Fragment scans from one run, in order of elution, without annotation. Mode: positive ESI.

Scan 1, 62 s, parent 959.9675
115.089;1
483.166;1
534.428;1
547.244;1
711.123;1
743.618;1
755.541;1
765.663;1
773.614;1
780.588;1
797.888;1
827.006;1
872.515;1
887.698;1
957.990;2
959.966;100

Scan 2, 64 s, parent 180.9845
95.971;9
97.971;14
100.079;11
101.003;100
103.002;14
110.019;11
134.939;10
138.001;12
139.977;13
140.010;13
141.957;17
148.005;11
150.951;10
161.987;10
162.975;16
165.089;11
165.983;11
180.981;19

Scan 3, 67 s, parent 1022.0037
133.990;8
477.386;5
558.495;11
560.010;6
579.003;6
637.234;5
765.739;8
772.844;6
798.866;6
830.644;5
899.598;5
907.663;7
943.989;100
944.983;17
945.930;6
945.988;9
947.094;6
949.533;6

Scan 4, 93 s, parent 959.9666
140.064;5
400.895;6
404.882;8
448.791;7
528.746;5
689.873;8
738.341;5
744.171;5
908.760;7
957.994;12
959.964;100

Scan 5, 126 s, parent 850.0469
279.194;8
293.061;8
348.816;9
389.889;10
432.937;8
564.989;8
638.734;9
641.750;8
655.985;15
675.992;8
717.304;8
717.784;10
751.863;12
766.676;8
807.999;100
809.008;17
847.924;12
850.044;48

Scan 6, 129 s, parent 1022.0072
168.061;5
395.454;4
407.333;4
438.813;4
507.500;4
558.497;11
558.996;5
662.815;3
688.056;4
789.191;4
911.594;4
924.736;4
943.992;100
944.122;4
944.994;32
945.983;8
946.033;6
1014.350;4

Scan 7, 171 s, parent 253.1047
117.096;8
119.083;10
152.005;7
159.087;8
162.974;10
172.075;10
175.074;15
180.094;8
189.030;8
193.083;43
202.065;7
219.099;18
222.224;7
235.037;7
250.069;7
251.086;13
251.126;28
253.106;100

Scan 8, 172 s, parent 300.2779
134.976;5
162.977;6
171.125;7
197.113;5
213.093;11
219.102;6
221.106;7
222.079;5
224.237;8
227.183;6
264.243;6
269.836;6
275.013;6
287.067;6
298.135;6
298.183;7
298.352;6
300.276;100

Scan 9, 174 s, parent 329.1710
105.048;8
153.023;10
156.138;9
165.092;8
166.050;9
183.114;12
201.121;9
221.077;8
223.124;11
226.943;8
248.134;8
249.115;9
261.090;10
265.058;9
313.132;13
327.132;11
327.159;12
329.172;100

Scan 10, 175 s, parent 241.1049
109.103;3
110.017;2
115.059;2
121.108;2
122.029;2
127.044;2
127.114;2
147.120;2
162.974;11
171.065;2
180.084;2
180.984;3
192.067;2
207.142;2
220.084;2
223.077;2
223.133;2
241.105;100

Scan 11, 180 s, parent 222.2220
109.105;5
129.069;6
131.087;5
133.105;6
150.979;5
153.060;5
154.083;5
160.158;6
162.938;6
162.971;6
165.153;5
170.057;5
170.075;6
180.983;8
184.056;5
187.978;5
214.105;6
222.221;100

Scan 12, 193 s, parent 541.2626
331.099;10
361.147;8
392.126;8
401.144;27
441.167;16
442.215;8
480.473;8
483.222;14
489.486;10
498.495;41
498.992;9
507.495;20
507.998;7
510.002;9
519.000;9
523.246;10
528.494;9
541.259;100

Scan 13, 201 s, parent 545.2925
143.038;9
253.065;11
359.087;11
441.172;10
443.188;22
489.484;10
498.496;29
498.994;13
499.486;10
501.898;9
503.714;9
507.504;16
510.504;9
525.272;11
542.268;9
543.205;14
543.280;25
545.294;100

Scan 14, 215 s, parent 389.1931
151.037;21
175.075;16
191.068;100
192.068;17
199.069;12
205.079;20
231.099;33
245.115;92
246.124;20
248.103;13
261.107;13
285.146;33
286.146;22
303.170;11
343.150;36
355.186;35
387.214;15
389.191;18

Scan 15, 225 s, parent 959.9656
171.107;11
209.073;8
295.163;8
300.073;9
356.177;9
363.138;10
387.186;8
593.324;8
644.365;8
710.078;8
746.209;9
765.982;9
781.867;8
788.392;8
875.547;8
891.313;9
958.107;11
959.967;100

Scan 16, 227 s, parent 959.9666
223.115;7
247.088;6
255.168;7
373.124;8
404.930;6
490.208;6
563.274;7
573.499;6
709.839;7
724.304;7
829.681;6
848.539;6
863.429;7
865.254;8
921.380;6
939.343;7
957.993;13
959.965;100

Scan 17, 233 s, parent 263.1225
131.007;4
135.117;4
156.038;4
157.060;4
162.974;4
180.950;4
182.093;4
191.102;6
202.037;4
219.938;4
220.930;4
222.872;4
235.097;4
254.119;6
254.212;4
261.023;4
261.128;5
263.122;100

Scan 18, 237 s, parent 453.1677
109.094;4
122.067;3
203.031;4
226.817;3
232.014;4
244.925;4
249.270;4
284.111;4
342.235;4
354.673;4
364.702;4
373.169;5
382.263;4
386.654;3
388.923;4
438.308;6
451.200;4
453.167;100

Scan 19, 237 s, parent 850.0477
173.086;6
227.105;7
327.154;7
400.421;7
436.123;6
437.191;100
438.197;29
451.980;6
598.771;8
626.678;6
640.908;9
675.955;9
692.438;6
807.999;55
809.008;13
809.131;9
840.355;7
850.043;18

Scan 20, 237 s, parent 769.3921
247.172;9
309.664;8
355.184;35
356.204;8
375.013;10
378.866;8
437.191;100
438.197;34
439.196;13
501.237;8
555.173;8
559.698;10
573.303;8
621.259;10
665.723;9
691.239;8
691.375;9
691.746;9

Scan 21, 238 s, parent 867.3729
281.150;9
339.031;8
346.145;10
382.045;9
392.889;11
437.194;22
441.205;8
453.167;100
454.169;36
455.189;13
456.175;11
512.205;9
528.906;11
545.332;9
569.953;10
583.273;14
609.332;10
793.631;9

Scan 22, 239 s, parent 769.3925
147.008;5
217.130;4
219.943;5
247.310;5
292.243;5
330.134;6
333.142;5
347.149;6
355.185;29
356.190;11
437.193;100
438.193;39
439.202;14
439.250;5
504.728;4
568.254;5
766.378;4
767.365;5

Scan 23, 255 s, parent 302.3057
69.932;5
122.054;6
123.921;6
131.087;6
144.104;5
165.053;26
187.114;8
205.081;6
211.058;6
231.205;6
238.172;6
242.120;7
268.083;6
270.956;7
275.132;6
281.928;8
287.177;6
302.305;100

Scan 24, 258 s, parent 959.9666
143.085;7
358.175;6
408.229;6
425.199;7
479.110;6
619.901;6
628.244;6
712.669;9
729.692;6
738.785;8
754.584;6
833.952;7
862.119;6
885.908;7
897.343;7
904.476;7
905.799;8
959.965;100

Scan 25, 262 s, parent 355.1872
111.082;5
135.052;5
197.127;5
217.960;5
227.069;5
255.152;5
256.129;5
258.921;6
277.197;7
288.924;8
303.032;6
312.919;5
337.172;8
349.169;5
352.151;6
353.055;7
353.260;8
355.189;100

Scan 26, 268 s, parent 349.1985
103.050;5
130.966;5
141.057;5
152.047;4
163.078;6
191.030;5
216.160;4
237.086;8
257.245;5
259.902;5
269.120;5
276.199;5
283.139;4
290.212;5
293.964;5
347.178;6
347.216;5
349.197;100

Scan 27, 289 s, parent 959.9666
146.130;4
184.070;4
569.270;3
626.430;3
734.625;3
744.514;3
750.691;3
832.676;3
848.581;4
887.188;3
894.453;4
895.411;4
895.609;4
896.693;3
908.190;3
957.988;7
958.453;4
959.965;100

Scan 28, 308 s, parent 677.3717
163.012;9
201.084;8
203.037;7
313.282;9
335.147;7
343.119;8
394.880;8
430.910;8
465.231;8
481.063;8
506.053;7
515.325;14
516.314;13
516.367;11
598.849;11
617.208;8
660.383;8
677.369;100

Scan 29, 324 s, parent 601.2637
147.115;6
169.103;7
257.079;6
282.115;6
326.179;6
345.031;5
369.170;8
371.163;5
436.260;7
469.155;6
525.994;7
537.814;6
565.245;5
574.958;8
581.237;6
583.246;8
599.236;6
601.264;100

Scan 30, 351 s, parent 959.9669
269.084;6
280.076;5
313.966;5
424.481;5
650.259;5
690.951;5
705.302;5
790.203;6
845.069;5
849.362;5
869.685;6
886.192;5
896.996;5
903.314;5
922.515;6
940.971;5
957.987;6
959.966;100

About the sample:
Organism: Cyanobacteria
Mass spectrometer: maXis
Preparation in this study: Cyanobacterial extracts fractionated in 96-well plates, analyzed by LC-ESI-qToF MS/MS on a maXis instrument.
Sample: method: LC-ESI-qToF MS/MS, maXis
Project: Cyanobacteria
MassIVE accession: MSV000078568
